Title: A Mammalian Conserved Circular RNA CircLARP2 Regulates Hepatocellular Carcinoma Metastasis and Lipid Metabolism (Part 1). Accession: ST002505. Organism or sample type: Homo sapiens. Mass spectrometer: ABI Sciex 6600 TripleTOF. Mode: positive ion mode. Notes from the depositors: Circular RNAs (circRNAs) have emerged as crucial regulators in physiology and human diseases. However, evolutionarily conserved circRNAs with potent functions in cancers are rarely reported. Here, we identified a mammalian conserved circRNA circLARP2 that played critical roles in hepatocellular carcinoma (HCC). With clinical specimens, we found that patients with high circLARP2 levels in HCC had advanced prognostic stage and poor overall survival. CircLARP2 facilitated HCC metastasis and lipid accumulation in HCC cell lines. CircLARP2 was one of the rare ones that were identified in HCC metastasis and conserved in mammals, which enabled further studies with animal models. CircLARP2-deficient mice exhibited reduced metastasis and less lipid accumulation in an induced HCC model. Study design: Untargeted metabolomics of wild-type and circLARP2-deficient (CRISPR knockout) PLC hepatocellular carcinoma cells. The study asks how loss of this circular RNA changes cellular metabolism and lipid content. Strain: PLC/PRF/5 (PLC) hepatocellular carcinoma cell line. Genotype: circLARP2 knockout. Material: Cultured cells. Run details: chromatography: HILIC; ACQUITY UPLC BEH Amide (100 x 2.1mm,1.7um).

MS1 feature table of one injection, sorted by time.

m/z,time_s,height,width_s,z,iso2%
676.5240,494,2.9e6,7,-,-
760.5437,494,2.7e6,5,-,-
734.5697,496,1.0e7,8,1,15
820.5681,496,2.8e6,11,1,-
686.5090,496,2.4e6,9,-,-
1460.0666,496,1.2e7,6,1,61
490.4607,496,3.6e6,6,1,-
1434.0495,497,1.2e7,8,1,34
1616.0803,497,3.7e6,8,-,-
1278.8853,497,3.5e6,7,1,-
1484.0583,497,2.3e6,16,1,-
1590.0657,497,2.0e6,8,-,-
728.5206,498,3.1e7,9,1,-
885.5463,498,2.9e7,8,1,17
834.5831,498,2.3e7,7,1,13
930.6037,498,1.7e7,9,1,19
734.4947,498,1.1e7,17,1,-
528.4971,498,3.1e6,11,1,-
907.5286,499,2.0e7,11,1,14
538.5181,499,1.0e7,7,1,-
339.2888,499,7.1e6,9,1,-
322.2522,499,4.0e6,5,-,-
594.4842,499,2.6e6,11,-,-
752.5787,499,2.5e6,7,-,-
1770.0839,499,2.3e6,5,1,-
337.2728,499,2.0e6,20,-,-
1637.0578,499,2.0e6,10,-,-
727.5742,499,1.9e6,6,-,-
929.5093,500,3.9e6,8,1,-
438.5022,500,3.7e6,8,-,-
774.5635,500,2.4e6,20,-,-
762.5047,500,2.8e7,7,1,13
654.5282,500,9.5e6,7,1,-
621.4864,500,7.8e6,6,1,-
672.5395,500,6.2e6,6,1,-
923.4953,500,5.0e6,7,1,-
492.4760,500,4.4e6,7,1,-
764.5555,500,4.4e6,10,1,-
1510.0776,500,2.2e6,32,-,-
812.5248,500,2.1e6,17,-,-
